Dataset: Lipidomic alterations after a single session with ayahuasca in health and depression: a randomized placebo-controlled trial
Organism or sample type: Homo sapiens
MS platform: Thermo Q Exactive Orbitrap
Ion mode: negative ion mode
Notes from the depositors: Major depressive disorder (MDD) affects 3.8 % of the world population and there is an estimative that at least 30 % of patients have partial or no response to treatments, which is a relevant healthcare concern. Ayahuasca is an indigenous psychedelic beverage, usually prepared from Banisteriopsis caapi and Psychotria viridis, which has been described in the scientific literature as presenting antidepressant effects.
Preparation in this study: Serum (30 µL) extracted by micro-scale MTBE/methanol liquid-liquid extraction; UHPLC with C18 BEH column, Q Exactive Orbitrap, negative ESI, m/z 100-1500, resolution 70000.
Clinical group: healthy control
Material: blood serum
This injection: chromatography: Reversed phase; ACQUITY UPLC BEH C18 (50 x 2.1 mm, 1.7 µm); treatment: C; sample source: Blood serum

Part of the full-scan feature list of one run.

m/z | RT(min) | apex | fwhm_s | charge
172.1060 | 4.85 | 9.1e4 | 36 | -
141.0221 | 4.86 | 2.9e5 | 44 | -
217.0140 | 4.86 | 2.7e5 | 8 | -
548.2577 | 4.86 | 1.1e5 | 24 | -
401.2181 | 4.87 | 9.2e4 | 24 | -
116.0798 | 4.89 | 8.2e4 | 87 | -
136.8630 | 4.89 | 7.3e4 | 58 | -
626.3465 | 4.92 | 2.1e5 | 7 | 1
146.9600 | 4.94 | 1.4e5 | 16 | -
142.9097 | 4.94 | 8.6e4 | 103 | -
176.9809 | 4.94 | 7.4e4 | 17 | -
300.2627 | 4.94 | 7.4e4 | 24 | -
141.0224 | 4.96 | 2.6e5 | 54 | -
253.1444 | 4.96 | 7.5e4 | 4 | -
415.2335 | 4.97 | 8.3e4 | 11 | -
451.8751 | 4.97 | 8.0e4 | 12 | -
453.2894 | 4.97 | 7.7e4 | 13 | -
141.0112 | 4.98 | 2.4e5 | 21 | -
197.9631 | 4.98 | 1.9e5 | 50 | -
217.0117 | 5.01 | 2.0e5 | 15 | -
140.9733 | 5.01 | 1.2e5 | 15 | -
316.9245 | 5.01 | 8.9e4 | 7 | -
195.0855 | 5.01 | 8.3e4 | 24 | -
129.0194 | 5.01 | 7.7e4 | 82 | -
141.0246 | 5.02 | 9.9e4 | 16 | -
357.1919 | 5.03 | 8.1e4 | 77 | -
431.2283 | 5.04 | 7.8e4 | 16 | -
219.9991 | 5.04 | 7.3e4 | 64 | -
217.0901 | 5.06 | 1.1e5 | 34 | -
512.8380 | 5.06 | 7.5e4 | 4 | -
331.1763 | 5.06 | 7.5e4 | 38 | -
230.0280 | 5.08 | 7.9e4 | 44 | -
358.9461 | 5.09 | 7.2e4 | 5 | -
552.3305 | 5.12 | 2.5e5 | 9 | -
816.5764 | 5.12 | 1.9e5 | 74 | -
146.9598 | 5.12 | 1.3e5 | 13 | -
356.9770 | 5.12 | 9.0e4 | 23 | -
271.2281 | 5.12 | 8.7e4 | 64 | -
291.0076 | 5.12 | 8.3e4 | 4 | -
508.8127 | 5.12 | 7.2e4 | 11 | -
578.3463 | 5.13 | 2.7e5 | 9 | 1
190.8946 | 5.13 | 1.6e5 | 27 | -
216.9888 | 5.13 | 1.2e5 | 4 | -
470.2607 | 5.13 | 1.2e5 | 41 | -
300.0807 | 5.13 | 9.7e4 | 9 | -
297.2799 | 5.13 | 7.7e4 | 12 | -
142.0121 | 5.14 | 8.9e4 | 40 | -
176.9809 | 5.14 | 7.4e4 | 15 | -
147.9630 | 5.16 | 1.6e5 | 113 | -
146.9605 | 5.17 | 1.4e5 | 18 | -
411.1616 | 5.17 | 9.4e4 | 4 | -
553.3342 | 5.17 | 8.2e4 | 8 | -
412.8738 | 5.17 | 7.3e4 | 7 | -
249.1496 | 5.18 | 7.8e4 | 16 | -
186.1136 | 5.19 | 9.1e4 | 124 | -
375.2753 | 5.20 | 2.1e5 | 7 | -
257.1031 | 5.20 | 1.2e5 | 22 | -
140.9720 | 5.22 | 1.3e5 | 64 | -
245.1032 | 5.22 | 7.8e4 | 10 | -
211.9314 | 5.22 | 7.3e4 | 14 | -
671.2679 | 5.23 | 2.3e5 | 4 | -
698.2863 | 5.23 | 1.7e5 | 4 | -
681.2959 | 5.23 | 1.7e5 | 6 | 1
295.2642 | 5.23 | 9.6e4 | 10 | -
169.0170 | 5.23 | 9.2e4 | 28 | -
407.2651 | 5.23 | 8.9e4 | 55 | -
194.9280 | 5.23 | 7.6e4 | 29 | -
345.1555 | 5.23 | 7.5e4 | 18 | -
141.0247 | 5.25 | 1.0e5 | 6 | -
541.3233 | 5.25 | 8.3e4 | 12 | -
547.3115 | 5.27 | 7.8e4 | 21 | -
301.0107 | 5.27 | 7.8e4 | 19 | -
301.1657 | 5.28 | 7.8e4 | 31 | -
465.2797 | 5.29 | 1.3e5 | 26 | -
141.0122 | 5.33 | 2.2e5 | 7 | -
146.9605 | 5.33 | 1.3e5 | 17 | -
116.0798 | 5.34 | 1.0e5 | 4 | -
391.3159 | 5.34 | 8.2e4 | 10 | -
597.2181 | 5.34 | 7.6e4 | 10 | -
567.2246 | 5.35 | 1.1e5 | 41 | -
217.0218 | 5.35 | 7.5e4 | 12 | -
457.9983 | 5.35 | 7.5e4 | 40 | -
157.9942 | 5.36 | 8.5e4 | 11 | -
845.6110 | 5.39 | 8.8e4 | 23 | -
229.1078 | 5.39 | 8.7e4 | 116 | -
218.9633 | 5.39 | 8.4e4 | 68 | -
127.0765 | 5.40 | 8.6e4 | 43 | -
115.9207 | 5.41 | 3.4e5 | 13 | -
337.2362 | 5.41 | 2.0e5 | 29 | -
217.0177 | 5.41 | 1.5e5 | 12 | -
430.9915 | 5.41 | 1.1e5 | 7 | -
542.3211 | 5.41 | 1.0e5 | 7 | -
127.9965 | 5.41 | 8.8e4 | 5 | -
341.1963 | 5.41 | 7.4e4 | 4 | -
137.0275 | 5.42 | 3.2e5 | 188 | -
491.2444 | 5.42 | 3.1e5 | 9 | -
216.9944 | 5.42 | 2.9e5 | 97 | -
463.0125 | 5.42 | 2.5e5 | 51 | -
141.0110 | 5.42 | 2.4e5 | 15 | -
242.2207 | 5.42 | 2.4e5 | 87 | -
340.2031 | 5.42 | 1.6e5 | 9 | -
216.9889 | 5.42 | 1.4e5 | 23 | -
168.0197 | 5.42 | 1.3e5 | 18 | -
381.3376 | 5.42 | 1.2e5 | 18 | -
327.1808 | 5.42 | 9.9e4 | 37 | -
259.1188 | 5.42 | 9.8e4 | 26 | -
187.1340 | 5.42 | 9.5e4 | 126 | -
369.3012 | 5.42 | 8.7e4 | 22 | -
403.1971 | 5.42 | 8.3e4 | 14 | -
311.2230 | 5.42 | 7.6e4 | 5 | -
293.1759 | 5.44 | 4.8e5 | 9 | -
591.2796 | 5.44 | 4.3e5 | 6 | 1
513.3025 | 5.44 | 3.3e5 | 7 | -
585.5097 | 5.44 | 3.0e5 | 4 | -
507.3539 | 5.44 | 3.0e5 | 7 | 1
207.0121 | 5.44 | 2.0e5 | 8 | -
613.5410 | 5.44 | 1.9e5 | 4 | -
445.2569 | 5.44 | 1.8e5 | 7 | -
372.2752 | 5.44 | 1.6e5 | 5 | -
134.8652 | 5.44 | 1.5e5 | 25 | -
257.1396 | 5.44 | 1.5e5 | 7 | -
473.2807 | 5.44 | 1.3e5 | 5 | -
271.1189 | 5.44 | 1.3e5 | 14 | -
532.9816 | 5.44 | 1.3e5 | 90 | -
298.1561 | 5.44 | 1.3e5 | 12 | -
515.2996 | 5.44 | 1.3e5 | 7 | -
423.3843 | 5.44 | 1.2e5 | 10 | -
327.2540 | 5.44 | 1.2e5 | 22 | -
139.0071 | 5.44 | 1.1e5 | 20 | -
483.3103 | 5.44 | 1.1e5 | 4 | -
387.2026 | 5.44 | 1.1e5 | 45 | -
483.2631 | 5.44 | 1.0e5 | 94 | -
229.0447 | 5.44 | 9.9e4 | 63 | -
157.0506 | 5.44 | 9.3e4 | 33 | -
215.1653 | 5.44 | 9.2e4 | 16 | -
437.0247 | 5.44 | 8.2e4 | 4 | -
425.0535 | 5.44 | 8.0e4 | 7 | -
169.0171 | 5.44 | 7.9e4 | 10 | -
359.2077 | 5.44 | 7.6e4 | 20 | -
377.0582 | 5.45 | 4.5e5 | 6 | 1
618.2985 | 5.45 | 4.0e5 | 8 | 1
389.0891 | 5.45 | 3.7e5 | 4 | -
615.3240 | 5.45 | 3.2e5 | 7 | 1
265.1481 | 5.45 | 2.9e5 | 7 | -
392.2658 | 5.45 | 2.6e5 | 7 | -
520.2817 | 5.45 | 2.5e5 | 10 | -
318.0363 | 5.45 | 2.5e5 | 5 | -
437.2761 | 5.45 | 1.8e5 | 7 | -
494.3414 | 5.45 | 1.8e5 | 7 | -
171.0200 | 5.45 | 1.6e5 | 10 | -
496.3130 | 5.45 | 1.6e5 | 10 | -
173.1182 | 5.45 | 1.5e5 | 16 | -
531.2844 | 5.45 | 1.4e5 | 6 | -
339.2906 | 5.45 | 1.4e5 | 10 | -
341.2695 | 5.45 | 1.3e5 | 8 | -
373.1869 | 5.45 | 1.3e5 | 14 | -
319.0339 | 5.45 | 1.2e5 | 5 | -
241.1809 | 5.45 | 1.1e5 | 41 | -
283.1916 | 5.45 | 1.1e5 | 10 | -
378.9852 | 5.45 | 1.0e5 | 35 | -
251.1484 | 5.45 | 9.3e4 | 22 | -
185.0278 | 5.45 | 9.1e4 | 4 | -
211.0978 | 5.45 | 8.7e4 | 13 | -
309.1717 | 5.45 | 8.6e4 | 6 | -
140.9863 | 5.45 | 8.6e4 | 41 | -
169.1235 | 5.45 | 8.4e4 | 9 | -
445.2431 | 5.45 | 7.7e4 | 20 | -
227.0926 | 5.45 | 7.5e4 | 12 | -
136.8630 | 5.45 | 7.4e4 | 12 | -
389.4991 | 5.46 | 3.4e5 | 4 | -
326.1880 | 5.46 | 3.0e5 | 8 | -
217.0135 | 5.46 | 2.9e5 | 7 | -
213.0256 | 5.46 | 2.7e5 | 6 | -
389.0780 | 5.46 | 2.5e5 | 4 | -
541.3230 | 5.46 | 2.0e5 | 10 | -
510.3286 | 5.46 | 1.5e5 | 7 | -
299.1495 | 5.46 | 1.4e5 | 10 | -
217.1081 | 5.46 | 1.1e5 | 28 | -
479.3231 | 5.46 | 1.1e5 | 5 | -
183.0330 | 5.46 | 1.0e5 | 12 | -
418.9129 | 5.46 | 8.2e4 | 11 | -
193.0870 | 5.46 | 7.9e4 | 7 | -
323.2208 | 5.46 | 7.4e4 | 4 | -
280.9741 | 5.47 | 3.9e5 | 10 | -
315.1451 | 5.47 | 1.9e5 | 9 | -
267.2331 | 5.47 | 1.5e5 | 54 | -
239.1288 | 5.47 | 1.5e5 | 10 | -
217.0882 | 5.47 | 1.3e5 | 31 | -
547.3114 | 5.47 | 1.3e5 | 10 | -
457.9987 | 5.47 | 1.2e5 | 4 | -
229.1444 | 5.47 | 1.1e5 | 21 | -
431.2287 | 5.47 | 1.1e5 | 21 | -
231.0872 | 5.47 | 1.1e5 | 12 | -
301.0777 | 5.47 | 9.9e4 | 15 | -
145.0870 | 5.47 | 9.4e4 | 67 | -
357.1921 | 5.47 | 8.7e4 | 16 | -
116.9286 | 5.47 | 8.6e4 | 9 | -
209.0044 | 5.47 | 8.2e4 | 20 | -
159.9756 | 5.47 | 7.3e4 | 11 | -
141.0113 | 5.49 | 2.5e5 | 10 | -
366.9935 | 5.49 | 1.9e5 | 18 | -
253.1443 | 5.49 | 1.4e5 | 7 | -
417.3223 | 5.49 | 1.4e5 | 16 | -
304.9643 | 5.49 | 1.3e5 | 13 | -
248.0801 | 5.49 | 1.3e5 | 10 | -
389.4899 | 5.49 | 1.2e5 | 5 | -
434.9321 | 5.49 | 1.2e5 | 24 | -
492.2467 | 5.49 | 1.2e5 | 10 | -
100.9336 | 5.49 | 1.2e5 | 7 | -
474.8536 | 5.49 | 1.1e5 | 7 | -
275.0264 | 5.49 | 1.1e5 | 5 | -
175.0975 | 5.49 | 1.1e5 | 25 | -
285.2074 | 5.49 | 1.1e5 | 15 | -
225.1134 | 5.49 | 9.6e4 | 13 | -
125.9000 | 5.49 | 8.8e4 | 15 | -
522.2382 | 5.49 | 7.6e4 | 12 | -
141.0234 | 5.50 | 2.2e5 | 4 | -
171.0663 | 5.50 | 1.0e5 | 32 | -
221.9995 | 5.50 | 9.5e4 | 11 | -
173.0455 | 5.50 | 8.0e4 | 42 | -
274.9621 | 5.50 | 8.0e4 | 12 | -
259.1552 | 5.51 | 9.8e4 | 56 | -
597.2175 | 5.52 | 8.5e4 | 10 | -
117.0557 | 5.54 | 8.4e4 | 4 | -
361.1870 | 5.54 | 7.8e4 | 7 | -
347.8782 | 5.54 | 7.4e4 | 10 | -
300.0810 | 5.55 | 9.8e4 | 38 | -
508.8121 | 5.55 | 7.5e4 | 6 | -
147.9630 | 5.56 | 2.1e5 | 13 | -
364.9282 | 5.56 | 1.2e5 | 6 | -
176.9810 | 5.56 | 8.3e4 | 60 | -
233.9785 | 5.56 | 7.4e4 | 7 | -
140.9720 | 5.57 | 1.2e5 | 88 | -
255.9606 | 5.57 | 9.6e4 | 36 | -
564.3303 | 5.58 | 1.3e5 | 8 | -
572.8052 | 5.58 | 9.2e4 | 5 | -
517.0035 | 5.58 | 7.3e4 | 8 | -
257.2396 | 5.60 | 1.2e5 | 23 | -
343.1762 | 5.60 | 7.5e4 | 6 | -
149.0095 | 5.60 | 7.3e4 | 54 | -
197.9631 | 5.61 | 1.7e5 | 115 | -
141.0112 | 5.62 | 2.4e5 | 12 | -
334.8967 | 5.62 | 2.0e5 | 68 | -
660.3496 | 5.62 | 2.0e5 | 7 | -
146.9596 | 5.62 | 1.4e5 | 9 | -
217.1081 | 5.62 | 9.9e4 | 73 | -
424.8564 | 5.62 | 8.9e4 | 27 | -
391.3159 | 5.63 | 9.0e4 | 12 | -
137.0275 | 5.64 | 2.7e5 | 7 | -
157.9941 | 5.64 | 7.4e4 | 10 | -
148.9701 | 5.66 | 2.6e5 | 116 | -
270.8987 | 5.66 | 1.0e5 | 52 | -
183.0046 | 5.66 | 8.0e4 | 11 | -
141.0607 | 5.67 | 1.2e5 | 59 | -
356.9771 | 5.67 | 8.0e4 | 21 | -
467.2862 | 5.68 | 2.0e5 | 53 | -
141.0112 | 5.71 | 2.4e5 | 11 | -
146.9600 | 5.71 | 1.4e5 | 18 | -
412.8739 | 5.71 | 8.0e4 | 16 | -
237.9506 | 5.71 | 7.7e4 | 16 | -
234.9287 | 5.71 | 7.3e4 | 9 | -
415.3066 | 5.72 | 2.0e5 | 7 | -
175.0975 | 5.72 | 8.7e4 | 16 | -
457.9982 | 5.72 | 7.5e4 | 16 | -
182.9885 | 5.72 | 7.4e4 | 8 | -
413.2209 | 5.72 | 7.3e4 | 11 | -
616.3261 | 5.73 | 7.5e4 | 12 | -
245.1032 | 5.73 | 7.3e4 | 8 | -
269.0132 | 5.74 | 1.1e5 | 64 | -
352.9490 | 5.74 | 7.4e4 | 7 | -
187.1340 | 5.75 | 8.0e4 | 23 | -
327.1452 | 5.75 | 7.6e4 | 8 | -
360.1930 | 5.77 | 1.1e5 | 4 | -
465.3350 | 5.77 | 9.4e4 | 6 | -
129.0194 | 5.77 | 8.3e4 | 47 | -
547.3112 | 5.77 | 8.2e4 | 9 | -
347.8780 | 5.77 | 8.0e4 | 9 | -
216.0044 | 5.78 | 1.1e5 | 57 | -
141.0225 | 5.79 | 2.3e5 | 26 | -
366.8859 | 5.79 | 2.0e5 | 118 | -
523.2566 | 5.79 | 1.0e5 | 7 | -
123.0564 | 5.79 | 8.0e4 | 21 | -
689.5574 | 5.80 | 1.6e5 | 7 | 1
116.0798 | 5.80 | 8.9e4 | 17 | -
217.0138 | 5.82 | 2.8e5 | 10 | -
447.2707 | 5.82 | 1.4e5 | 6 | -
425.2759 | 5.82 | 1.2e5 | 5 | -
597.2176 | 5.82 | 8.5e4 | 10 | -
140.9732 | 5.83 | 1.0e5 | 9 | -
357.1919 | 5.83 | 7.5e4 | 47 | -
421.2992 | 5.84 | 8.6e4 | 7 | -
217.0140 | 5.87 | 3.0e5 | 4 | -
336.9520 | 5.87 | 1.0e5 | 52 | -
231.9431 | 5.87 | 8.3e4 | 12 | -
190.8946 | 5.89 | 1.5e5 | 12 | -
318.0368 | 5.89 | 8.8e4 | 33 | -
217.0895 | 5.90 | 1.3e5 | 32 | -
442.8665 | 5.90 | 1.1e5 | 93 | -
169.0170 | 5.90 | 8.2e4 | 31 | -
259.1187 | 5.91 | 8.4e4 | 5 | -
333.1556 | 5.91 | 8.1e4 | 18 | -
171.0664 | 5.93 | 8.6e4 | 24 | -
413.2209 | 5.93 | 8.1e4 | 21 | -
274.9622 | 5.93 | 7.9e4 | 85 | -
300.2626 | 5.93 | 7.3e4 | 14 | -
141.0113 | 5.94 | 2.2e5 | 13 | -
149.0607 | 5.94 | 7.7e4 | 40 | -
257.1032 | 5.95 | 8.4e4 | 22 | -
407.2652 | 5.96 | 8.6e4 | 32 | -
141.0225 | 5.98 | 2.3e5 | 15 | -
412.9504 | 5.98 | 8.4e4 | 21 | -
412.8737 | 5.98 | 7.6e4 | 13 | -
418.9131 | 5.98 | 7.5e4 | 7 | -
415.3065 | 5.99 | 2.7e5 | 9 | 1
465.3351 | 5.99 | 1.2e5 | 8 | -
188.9719 | 5.99 | 8.0e4 | 26 | -
492.2468 | 5.99 | 7.3e4 | 11 | -
146.9602 | 6.00 | 1.3e5 | 29 | -
470.2606 | 6.00 | 1.2e5 | 65 | -
237.9506 | 6.00 | 8.2e4 | 9 | -
403.1971 | 6.00 | 7.8e4 | 45 | -
319.0343 | 6.02 | 7.8e4 | 5 | -
269.1395 | 6.02 | 7.4e4 | 4 | -
183.0331 | 6.02 | 7.3e4 | 17 | -
141.0225 | 6.04 | 2.3e5 | 13 | -
442.9798 | 6.04 | 1.4e5 | 14 | -
614.9844 | 6.04 | 1.3e5 | 21 | -
214.1895 | 6.04 | 9.0e4 | 7 | -
183.0047 | 6.04 | 7.7e4 | 17 | -
469.3116 | 6.05 | 1.0e5 | 9 | -
517.0038 | 6.05 | 7.7e4 | 17 | -
457.9983 | 6.06 | 8.0e4 | 30 | -
309.2801 | 6.07 | 2.3e5 | 7 | -
219.9776 | 6.07 | 2.2e5 | 81 | -
217.0861 | 6.07 | 1.2e5 | 19 | -
301.0107 | 6.07 | 9.4e4 | 60 | -
165.0408 | 6.07 | 8.7e4 | 52 | -
364.8891 | 6.09 | 4.1e5 | 153 | -
236.9531 | 6.10 | 1.3e5 | 40 | -
327.2543 | 6.10 | 8.9e4 | 18 | -
161.0455 | 6.10 | 7.2e4 | 68 | -
217.0139 | 6.11 | 3.0e5 | 28 | -
389.1819 | 6.11 | 7.4e4 | 17 | -
480.3096 | 6.12 | 3.3e5 | 6 | 1
209.0044 | 6.12 | 8.3e4 | 43 | -
157.0356 | 6.12 | 7.4e4 | 23 | -
237.9506 | 6.13 | 8.0e4 | 84 | -
407.2652 | 6.13 | 7.8e4 | 33 | -
255.1239 | 6.15 | 1.1e5 | 16 | -
249.1497 | 6.15 | 8.4e4 | 49 | -
391.3158 | 6.16 | 8.3e4 | 21 | -
300.2628 | 6.16 | 8.1e4 | 16 | -
604.3619 | 6.17 | 1.8e5 | 8 | -
336.8938 | 6.17 | 1.2e5 | 10 | -
216.9889 | 6.18 | 1.3e5 | 19 | -
211.9314 | 6.18 | 7.8e4 | 13 | -
229.0447 | 6.18 | 7.8e4 | 15 | -
173.0455 | 6.18 | 7.6e4 | 38 | -
356.9770 | 6.20 | 7.6e4 | 36 | -
347.8783 | 6.20 | 7.3e4 | 64 | -
217.0209 | 6.21 | 8.3e4 | 9 | -
187.1340 | 6.21 | 7.6e4 | 10 | -
146.9600 | 6.22 | 1.2e5 | 15 | -
213.0156 | 6.22 | 8.3e4 | 9 | -
290.9059 | 6.22 | 8.2e4 | 13 | -
141.0223 | 6.26 | 2.1e5 | 24 | -
406.9363 | 6.26 | 8.5e4 | 16 | -
343.1761 | 6.26 | 7.5e4 | 22 | -
846.6138 | 6.27 | 8.7e4 | 49 | -
141.0125 | 6.28 | 1.5e5 | 6 | -
372.8655 | 6.28 | 8.4e4 | 72 | -
136.8631 | 6.28 | 8.0e4 | 10 | -
616.3256 | 6.28 | 7.9e4 | 32 | -
189.0075 | 6.28 | 7.5e4 | 16 | -
141.0093 | 6.29 | 9.3e4 | 7 | -
539.3461 | 6.29 | 8.2e4 | 4 | -
404.3099 | 6.31 | 9.6e4 | 7 | -
591.2802 | 6.31 | 7.5e4 | 12 | -
215.0100 | 6.33 | 1.4e5 | 35 | -
127.0765 | 6.33 | 7.5e4 | 108 | -
403.3064 | 6.34 | 4.0e5 | 7 | -
401.2182 | 6.34 | 1.3e5 | 19 | -
146.9606 | 6.36 | 1.3e5 | 14 | -
465.3352 | 6.37 | 8.8e4 | 10 | -
251.1482 | 6.37 | 8.6e4 | 37 | -
141.0221 | 6.38 | 2.4e5 | 48 | -
139.0071 | 6.38 | 8.9e4 | 46 | -
345.1556 | 6.38 | 7.4e4 | 21 | -
428.9151 | 6.38 | 7.4e4 | 50 | -
408.8698 | 6.39 | 1.0e5 | 43 | -
431.2286 | 6.39 | 9.1e4 | 22 | -
375.1661 | 6.39 | 8.5e4 | 15 | -
568.9477 | 6.39 | 7.6e4 | 6 | -
451.8752 | 6.39 | 7.3e4 | 14 | -
283.1916 | 6.41 | 7.4e4 | 18 | -
371.1702 | 6.41 | 7.4e4 | 4 | -
469.8854 | 6.42 | 1.3e5 | 116 | -
146.9599 | 6.42 | 1.2e5 | 10 | -
413.2205 | 6.42 | 8.1e4 | 9 | -
219.9991 | 6.43 | 9.0e4 | 35 | -
